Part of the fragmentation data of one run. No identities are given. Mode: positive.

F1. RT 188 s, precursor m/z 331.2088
(105.0330, 9), (123.0437, 5), (149.0596, 100), (150.0644, 7), (249.0451, 3), (317.0712, 3)
(329.1922, 8), (331.2084, 92)

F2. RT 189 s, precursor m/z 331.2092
(105.0337, 3), (149.0594, 80), (150.0644, 6), (329.1947, 7), (331.2083, 100)

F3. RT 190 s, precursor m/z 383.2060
(97.0652, 6), (176.0426, 6), (184.0856, 6), (192.0689, 6), (200.1129, 6), (227.1074, 8)
(235.0982, 6), (243.1557, 5), (258.1221, 8), (258.9354, 6), (259.1311, 100), (260.1284, 9)
(296.9156, 5), (321.0513, 6), (323.0717, 7), (324.0913, 5), (354.9966, 7), (362.8326, 7)
(376.1377, 6), (381.1340, 7), (381.1897, 6), (383.2083, 72)

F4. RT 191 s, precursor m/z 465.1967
(87.0471, 7), (89.0555, 6), (124.0752, 8), (147.0411, 7), (150.1062, 7), (161.0589, 12)
(162.1118, 7), (168.9704, 8), (194.9041, 8), (249.0967, 8), (251.9939, 8), (315.0413, 7)
(332.0221, 6), (333.0575, 9), (365.7337, 7), (374.6685, 13), (375.1253, 8), (409.2105, 7)
(445.8961, 8), (451.1877, 7), (463.1994, 8), (465.1955, 100)

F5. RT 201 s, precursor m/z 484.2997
(95.0567, 8), (112.0848, 7), (151.1139, 5), (156.0728, 14), (167.1052, 6), (174.0046, 5)
(237.1580, 5), (291.2062, 6), (332.6773, 6), (337.1071, 7), (343.1013, 6), (360.1295, 6)
(369.0240, 6), (381.1814, 6), (386.2893, 5), (397.2072, 5), (411.0938, 7), (438.2896, 20)
(439.3046, 10), (465.1544, 6), (481.2317, 7), (484.3018, 100)

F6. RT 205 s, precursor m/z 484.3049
(156.0734, 6), (157.0784, 3), (163.1178, 3), (177.0509, 5), (197.9991, 3), (303.0522, 3)
(334.1143, 3), (337.1080, 11), (338.1100, 3), (355.0618, 4), (392.4107, 4), (396.0832, 3)
(404.9311, 3), (438.2913, 5), (439.2878, 3), (440.3021, 4), (457.0639, 3), (466.2920, 6)
(467.3006, 3), (467.8003, 3), (481.2713, 3), (484.3022, 100)

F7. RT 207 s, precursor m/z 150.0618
(81.0332, 18), (98.0145, 24), (101.0308, 37), (105.0327, 100), (106.0399, 34), (107.0903, 22)
(121.0985, 22), (131.0293, 33), (131.9829, 24), (131.9959, 25), (140.0314, 43), (146.0313, 18)
(150.0639, 99)

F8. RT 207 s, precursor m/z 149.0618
(104.0072, 4), (105.0310, 29), (106.0348, 4), (143.9983, 3), (149.0592, 100)

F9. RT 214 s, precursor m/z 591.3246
(86.0970, 14), (94.0830, 9), (124.0774, 9), (214.1266, 9), (283.1414, 9), (303.0553, 8)
(305.0798, 8), (315.1270, 10), (325.0770, 7), (331.1230, 9), (337.1053, 8), (343.1666, 100)
(344.1739, 20), (358.8123, 9), (426.9675, 7), (442.2376, 8), (468.2439, 8), (472.0085, 8)
(486.3146, 11), (521.7436, 8), (589.2487, 9), (589.3017, 16)

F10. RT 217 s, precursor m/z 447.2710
(116.0713, 13), (128.1048, 8), (135.1150, 9), (160.0515, 9), (189.1684, 19), (203.1756, 8)
(205.0339, 8), (223.1663, 8), (237.1942, 10), (298.1460, 9), (302.8708, 9), (303.0540, 8)
(338.7082, 12), (353.2520, 9), (392.1991, 9), (395.1917, 9), (409.0631, 10), (430.3234, 47)
(431.3340, 9), (438.2990, 8), (445.2337, 12), (447.2698, 100)

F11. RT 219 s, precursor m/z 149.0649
(77.0362, 70), (93.0647, 32), (104.0134, 59), (105.0103, 29), (105.0329, 100), (107.0868, 45)
(130.0876, 30), (132.0012, 47), (138.0488, 47)

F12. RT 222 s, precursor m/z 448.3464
(140.0671, 10), (156.0581, 10), (161.0942, 9), (161.1341, 15), (166.0833, 11), (246.9891, 11)
(255.2227, 11), (267.0686, 11), (293.2135, 27), (337.0990, 11), (339.7356, 11), (347.0496, 10)
(377.0234, 10), (409.9514, 11), (413.1483, 10), (413.2976, 11), (417.0131, 12), (430.3286, 82)
(431.3296, 36), (439.3036, 11), (446.3076, 14), (448.3401, 100)

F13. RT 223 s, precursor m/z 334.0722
(105.0308, 4), (107.0514, 8), (113.9938, 4), (145.0193, 4), (149.0594, 100), (149.1356, 4)
(150.0632, 23), (196.9950, 4), (249.0393, 5), (253.1381, 5), (258.2066, 3), (261.0445, 4)
(301.6971, 4), (324.6508, 4), (334.0714, 10)

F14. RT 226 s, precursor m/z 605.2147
(79.0102, 8), (174.0849, 9), (215.1040, 8), (220.0989, 9), (229.0800, 9), (244.1044, 9)
(271.0014, 8), (271.0625, 10), (302.1039, 8), (303.1190, 8), (328.0789, 20), (329.0887, 11)
(330.0990, 25), (332.0924, 9), (337.1048, 64), (338.1075, 14), (481.1425, 25), (482.1489, 15)
(486.3509, 9), (492.4702, 9), (603.1088, 11), (605.2167, 100)

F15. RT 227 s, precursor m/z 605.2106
(83.1137, 10), (129.0518, 13), (218.0789, 11), (220.1001, 9), (222.1906, 9), (245.0533, 9)
(245.9445, 11), (303.1025, 19), (311.0754, 16), (328.0895, 27), (328.1159, 10), (330.0970, 48)
(331.1010, 20), (337.1015, 47), (409.0988, 10), (410.1277, 9), (463.1345, 10), (464.1452, 10)
(481.1389, 35), (482.1356, 13), (483.1668, 16), (605.2122, 100)

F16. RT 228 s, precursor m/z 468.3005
(101.0595, 7), (110.0689, 10), (136.0805, 7), (144.0938, 7), (156.0782, 35), (205.0971, 7)
(241.1850, 6), (290.0757, 8), (303.0398, 9), (310.8813, 8), (337.1141, 7), (344.0958, 7)
(358.1372, 7), (365.1476, 7), (377.0232, 7), (382.1699, 6), (386.9624, 7), (434.0453, 7)
(445.5361, 7), (465.7097, 9), (466.1531, 8), (468.3016, 100)

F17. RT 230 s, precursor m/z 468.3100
(120.0891, 12), (129.1019, 10), (154.0910, 8), (156.0780, 11), (157.0816, 8), (166.0814, 9)
(222.8642, 10), (227.0342, 7), (246.1611, 7), (257.1862, 8), (326.3079, 8), (337.0998, 7)
(348.0232, 7), (364.1611, 8), (422.3036, 20), (423.2924, 8), (423.3358, 8), (449.1983, 11)
(465.0222, 8), (465.2791, 11), (466.2945, 17), (468.3041, 100)

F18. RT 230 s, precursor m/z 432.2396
(158.0999, 9), (204.0092, 10), (204.0972, 10), (211.1324, 11), (240.1020, 16), (243.0407, 9)
(257.1286, 11), (285.0652, 10), (293.2048, 23), (294.2331, 10), (304.1167, 32), (313.0681, 9)
(320.1121, 10), (343.0947, 9), (347.0144, 16), (368.0112, 9), (402.0351, 11), (414.2242, 20)
(415.2082, 13), (416.2438, 13), (421.2065, 9), (432.2377, 100)

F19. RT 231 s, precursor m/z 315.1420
(105.0343, 10), (149.0593, 100), (150.0617, 11), (269.1288, 3)

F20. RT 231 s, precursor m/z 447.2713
(177.0448, 9), (202.0652, 9), (235.1764, 9), (254.1386, 10), (287.0077, 9), (303.1162, 10)
(336.0315, 11), (353.2525, 10), (377.0307, 9), (377.9316, 15), (378.9078, 9), (387.4142, 13)
(391.7313, 9), (407.0848, 9), (428.3282, 16), (429.1536, 13), (429.3219, 16), (435.5152, 17)
(438.2953, 10), (439.2964, 9), (445.2345, 20), (447.2736, 100)

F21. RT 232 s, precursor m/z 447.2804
(117.0447, 10), (119.0919, 12), (171.0264, 9), (172.1194, 8), (176.0370, 9), (210.1189, 9)
(291.1931, 16), (293.2165, 11), (296.0475, 8), (297.1017, 9), (307.1362, 9), (338.1023, 9)
(368.9348, 8), (371.3524, 11), (378.0309, 9), (380.6606, 9), (389.0440, 8), (428.2481, 8)
(429.7539, 12), (431.2482, 9), (438.2965, 12), (447.2864, 100)

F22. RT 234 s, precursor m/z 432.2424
(77.0009, 8), (153.0807, 8), (161.1382, 9), (165.0556, 9), (175.1523, 8), (195.1219, 9)
(208.1325, 13), (215.0223, 9), (219.1345, 8), (225.0505, 9), (233.0769, 9), (240.0561, 9)
(258.0797, 10), (293.2068, 9), (318.1609, 9), (335.2086, 7), (388.1548, 9), (397.2212, 8)
(412.2123, 9), (416.2305, 10), (430.2305, 16), (432.2388, 100)

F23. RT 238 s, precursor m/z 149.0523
(105.0349, 100), (131.0914, 20), (146.0288, 12)

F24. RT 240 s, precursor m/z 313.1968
(85.0143, 4), (85.0636, 4), (105.0333, 20), (127.0774, 3), (149.0580, 100), (150.0627, 10)
(199.0487, 4), (255.0425, 4), (302.0444, 4), (313.1955, 17)

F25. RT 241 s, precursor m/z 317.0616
(105.0327, 7), (149.0590, 100), (150.0599, 17), (302.0394, 3), (317.0637, 16)

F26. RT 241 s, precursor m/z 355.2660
(80.9526, 9), (81.0600, 10), (131.0833, 11), (133.0999, 10), (145.1004, 17), (159.1132, 14)
(175.1184, 8), (186.1027, 8), (228.1822, 10), (231.1352, 12), (247.1673, 9), (251.9849, 13)
(289.2313, 9), (300.1914, 8), (303.0489, 13), (315.0774, 9), (328.9971, 9), (334.0957, 8)
(344.0728, 8), (353.2050, 8), (353.2328, 10), (355.2650, 100)

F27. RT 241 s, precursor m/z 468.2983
(85.0642, 35), (110.0694, 60), (119.0860, 40), (121.1006, 62), (145.0959, 48), (156.0773, 88)
(161.1308, 40), (195.1335, 36), (197.1280, 37), (244.0678, 40), (265.0030, 36), (287.0979, 37)
(293.2299, 52), (307.2328, 36), (317.1821, 43), (351.1691, 35), (397.3114, 44), (410.9922, 40)
(449.1693, 37), (453.1967, 44), (465.2697, 44), (466.2918, 100)

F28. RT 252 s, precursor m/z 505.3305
(80.0531, 13), (86.0932, 6), (101.0662, 7), (102.0672, 11), (124.0777, 10), (133.0851, 29)
(146.0931, 12), (166.0877, 7), (177.1227, 10), (178.0636, 9), (186.1251, 8), (199.1218, 7)
(203.0457, 6), (246.1040, 7), (349.1373, 9), (361.6518, 7), (366.2030, 8), (412.2345, 8)
(437.1318, 10), (447.7449, 7), (457.3489, 7), (505.3327, 100)

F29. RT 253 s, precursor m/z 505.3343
(102.0683, 3), (125.0836, 2), (161.0010, 2), (177.1137, 2), (197.0722, 2), (222.0917, 2)
(243.1508, 2), (254.1529, 2), (261.1547, 2), (270.9788, 2), (271.0652, 2), (298.0704, 2)
(357.0817, 2), (367.0475, 2), (400.0257, 2), (438.1767, 2), (441.4207, 2), (463.2102, 2)
(474.9830, 2), (492.2321, 2), (502.7641, 2), (505.3337, 100)

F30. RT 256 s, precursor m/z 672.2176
(80.0534, 47), (87.0424, 31), (89.0591, 100), (102.0660, 31), (117.0956, 15), (124.0808, 19)
(133.0863, 70), (146.0934, 33), (155.1012, 35), (168.1064, 34), (177.0573, 15), (177.1127, 60)
(199.1266, 22), (221.1380, 53), (237.1408, 12), (243.1558, 35), (254.1480, 13), (265.1618, 13)
(283.1697, 14), (503.0706, 12), (591.6756, 14), (669.0024, 13)

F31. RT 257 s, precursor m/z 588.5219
(87.0430, 16), (89.0579, 65), (102.0646, 15), (124.0772, 35), (131.0681, 15), (133.0857, 100)
(144.0782, 14), (146.0950, 28), (155.0973, 15), (166.0898, 25), (177.1101, 54), (178.1174, 13)
(188.1030, 22), (195.7661, 14), (210.1101, 19), (221.1376, 23), (232.1321, 13), (276.1520, 17)
(343.1626, 51), (464.2256, 15), (465.2319, 17), (525.2838, 15)

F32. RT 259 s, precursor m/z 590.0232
(80.0547, 24), (87.0427, 26), (89.0587, 100), (102.0670, 31), (124.0801, 80), (131.0681, 16)
(133.0856, 90), (144.0774, 39), (146.0930, 55), (155.0984, 22), (168.1105, 20), (177.1117, 55)
(190.1197, 15), (199.1286, 37), (221.1376, 39), (222.1415, 15), (241.1380, 19), (337.0996, 22)
(343.1642, 68), (344.1696, 15), (464.2159, 19), (465.2174, 16)

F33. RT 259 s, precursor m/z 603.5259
(80.0543, 35), (87.0420, 15), (89.0594, 47), (102.0682, 10), (117.0888, 16), (124.0821, 53)
(133.0862, 100), (134.0901, 15), (144.0789, 12), (146.0948, 25), (155.1000, 31), (164.1046, 11)
(166.0903, 10), (177.1118, 61), (188.1019, 16), (190.1174, 16), (221.1400, 41), (232.1252, 12)
(243.1501, 11), (254.1379, 12), (265.1645, 13), (301.1566, 11)

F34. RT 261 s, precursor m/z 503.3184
(112.0706, 8), (113.0641, 7), (117.0910, 8), (122.1051, 8), (143.0349, 12), (148.1120, 7)
(177.1039, 9), (199.1293, 8), (218.1020, 8), (224.1476, 7), (232.1295, 9), (241.9964, 9)
(244.0884, 7), (274.1390, 10), (305.1158, 7), (337.1051, 7), (380.8715, 10), (413.1513, 7)
(466.0276, 7), (471.1457, 9), (501.3423, 17), (503.3172, 100)

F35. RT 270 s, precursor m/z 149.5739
(77.0373, 25), (105.0309, 100), (121.0261, 48), (122.0262, 29), (132.0091, 33), (139.0532, 27)

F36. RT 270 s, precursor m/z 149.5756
(89.0598, 18), (105.0367, 100), (133.0653, 18)

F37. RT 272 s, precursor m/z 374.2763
(145.1006, 5), (147.1151, 4), (159.1164, 5), (171.1166, 3), (185.1315, 4), (199.1475, 6)
(213.1626, 7), (227.1783, 4), (239.1786, 11), (245.1516, 7), (254.2026, 6), (273.1840, 4)
(337.2513, 5), (355.2624, 100), (356.2658, 31), (374.2765, 10)

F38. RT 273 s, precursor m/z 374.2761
(131.0850, 3), (133.1003, 3), (145.1006, 6), (159.1158, 5), (185.1311, 4), (199.1479, 5)
(213.1626, 7), (227.1793, 3), (239.1789, 8), (245.1526, 8), (254.2023, 5), (273.1868, 3)
(319.2411, 3), (337.2511, 6), (355.2617, 100), (356.2650, 33), (357.2692, 3), (374.2751, 10)

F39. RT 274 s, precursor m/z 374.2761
(133.1002, 3), (145.1017, 4), (147.1173, 3), (157.1020, 4), (159.1168, 6), (185.1320, 5)
(197.1326, 3), (199.1465, 6), (213.1628, 4), (227.1768, 5), (239.1779, 9), (245.1526, 8)
(254.2026, 6), (337.2537, 6), (355.2627, 100), (356.2660, 28), (357.2700, 4), (374.2747, 9)

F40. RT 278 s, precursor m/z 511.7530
(147.0666, 12), (160.1195, 7), (203.0188, 8), (203.1770, 16), (219.1442, 7), (233.0062, 8)
(242.0401, 9), (242.0722, 7), (279.0309, 15), (294.2399, 8), (340.1878, 8), (355.2625, 7)
(425.0956, 15), (481.0886, 21), (482.0880, 18), (491.2219, 8), (500.2447, 86), (500.7495, 100)
(501.2527, 26), (508.3160, 9), (509.1297, 7), (511.7521, 11)

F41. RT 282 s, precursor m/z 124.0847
(84.9624, 5), (102.9317, 7), (107.0560, 7), (108.0537, 6), (124.0866, 100)

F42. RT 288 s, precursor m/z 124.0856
(110.0137, 6), (124.0867, 100)

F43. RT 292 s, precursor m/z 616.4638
(117.0906, 73), (175.1366, 57), (191.9596, 33), (243.9373, 91), (245.9327, 44), (248.9180, 36)
(263.9487, 38), (274.9387, 38), (287.9568, 41), (289.9415, 46), (329.9554, 38), (333.9563, 36)
(373.9599, 33), (383.3342, 60), (384.3291, 35), (393.9750, 45), (413.9700, 46), (477.9964, 54)
(540.0063, 43), (558.0190, 47), (599.4412, 54), (616.4705, 100)

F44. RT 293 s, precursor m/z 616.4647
(175.1291, 30), (208.9647, 22), (227.9181, 22), (246.9198, 44), (247.9313, 43), (254.9258, 31)
(287.9484, 56), (288.9345, 24), (331.9528, 22), (333.9537, 20), (337.1065, 20), (383.3340, 31)
(393.9711, 34), (413.9806, 24), (436.9790, 20), (455.9870, 28), (475.9925, 24), (477.9913, 33)
(540.0051, 33), (558.0199, 33), (599.4138, 27), (616.4564, 100)

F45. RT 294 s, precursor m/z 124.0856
(83.0515, 6), (84.0554, 5), (124.0870, 100)

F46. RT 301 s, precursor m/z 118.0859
(93.3660, 3), (102.4516, 4), (107.7925, 4), (108.0148, 2), (118.0858, 100)

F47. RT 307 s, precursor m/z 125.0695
(84.9595, 100), (120.9862, 16), (123.0465, 22)

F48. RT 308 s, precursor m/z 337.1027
(314.0617, 1), (337.1041, 100)

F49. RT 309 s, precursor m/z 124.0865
(123.0567, 7), (123.0896, 19), (123.9674, 5), (124.0385, 6), (124.0861, 100)

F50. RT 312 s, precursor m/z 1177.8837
(339.2676, 3), (357.2790, 100), (358.2817, 29), (359.2809, 4), (375.2888, 11), (785.5917, 26)
(786.5982, 12), (787.6003, 4)

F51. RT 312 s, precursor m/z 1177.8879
(357.2787, 100), (358.2813, 24), (375.2855, 15), (785.5927, 38), (786.5943, 14), (787.6073, 5)

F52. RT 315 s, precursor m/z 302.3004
(119.0821, 100), (124.0760, 60), (149.0990, 56), (150.1382, 67), (160.8620, 70), (162.0542, 28)
(162.1067, 30), (185.0674, 30), (189.1674, 39), (195.1263, 56), (199.1423, 65), (201.0637, 49)
(201.1905, 90), (235.0920, 30), (252.9248, 39), (255.1832, 42), (257.0390, 47), (257.1568, 35)
(258.0355, 32), (282.2859, 63), (284.1654, 40), (284.2927, 35)

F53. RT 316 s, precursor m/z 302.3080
(86.1021, 7), (115.9986, 5), (121.1018, 7), (136.9896, 5), (143.0837, 5), (153.0097, 12)
(181.1245, 7), (183.0971, 7), (191.0108, 7), (200.1198, 8), (208.9537, 7), (214.1630, 5)
(228.0665, 8), (245.0993, 7), (266.9946, 6), (274.0471, 8), (280.8586, 6), (282.2822, 6)
(283.2879, 8), (284.2968, 12), (286.0459, 7), (302.3047, 100)

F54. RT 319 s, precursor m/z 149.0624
(105.0330, 26), (107.0854, 4), (112.0762, 4), (121.0436, 3), (149.0615, 100)

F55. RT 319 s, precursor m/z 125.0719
(83.0613, 41), (84.9617, 35), (102.9703, 17), (125.0706, 100)

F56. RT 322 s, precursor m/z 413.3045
(85.0312, 14), (133.0653, 67), (147.1133, 12), (149.0104, 11), (176.0335, 13), (197.1295, 14)
(239.1748, 9), (255.2146, 10), (263.1290, 20), (273.2277, 11), (281.1400, 15), (318.2230, 10)
(370.4051, 13), (383.0173, 11), (391.9895, 10), (395.2921, 100), (396.3051, 31), (396.8716, 11)
(397.3155, 11), (411.1651, 14), (411.1992, 12), (413.3003, 52)

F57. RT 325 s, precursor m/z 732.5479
(117.0957, 53), (142.0773, 27), (175.1335, 79), (184.0769, 41), (213.1214, 24), (272.1750, 24)
(277.0620, 28), (291.2148, 34), (349.2609, 38), (380.1470, 23), (390.9962, 28), (462.3758, 24)
(462.7005, 32), (465.3292, 26), (546.7282, 24), (571.2690, 36), (585.0928, 35), (589.3270, 24)
(623.2565, 27), (631.4600, 36), (715.5306, 32), (732.5474, 100)

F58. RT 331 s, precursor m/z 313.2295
(87.9787, 3), (105.0341, 11), (109.1068, 4), (121.0911, 4), (139.1123, 5), (149.0593, 100)
(150.0631, 5), (153.0360, 3), (169.0361, 3), (176.9359, 4), (197.0765, 3), (221.0865, 3)
(278.2173, 4), (291.1364, 4), (293.2104, 4), (313.2310, 88)

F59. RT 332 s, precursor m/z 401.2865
(101.0695, 4), (109.1007, 4), (117.9482, 6), (119.0849, 5), (133.9673, 4), (149.0574, 4)
(149.1068, 5), (163.1111, 5), (197.0102, 6), (251.0919, 4), (253.1998, 9), (301.1515, 5)
(325.0447, 5), (365.2701, 5), (378.0067, 6), (378.0782, 4), (380.8876, 5), (381.2744, 4)
(383.3044, 6), (399.0214, 7), (399.3091, 26), (401.2880, 100)

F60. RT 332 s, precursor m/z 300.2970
(83.0885, 10), (85.1001, 9), (95.0873, 9), (97.1027, 9), (115.0755, 7), (133.0677, 8)
(138.1025, 7), (144.8313, 9), (153.0178, 7), (166.0226, 7), (194.9542, 10), (245.0930, 8)
(252.2642, 10), (261.0394, 7), (261.1281, 9), (263.2399, 8), (264.2759, 6), (267.0534, 8)
(280.8944, 6), (282.2784, 100), (283.2888, 12), (284.2952, 10)

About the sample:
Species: Homo sapiens
MS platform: impact
Preparation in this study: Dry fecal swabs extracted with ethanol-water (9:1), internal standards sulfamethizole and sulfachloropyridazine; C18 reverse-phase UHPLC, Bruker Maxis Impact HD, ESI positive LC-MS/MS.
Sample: material: feces; extract: ethanol-water (9:1); time: day 18; method: C18 reverse phase, ESI positive, Maxis Impact HD; clinical group: healthy
Dataset: Malawi Legume Study
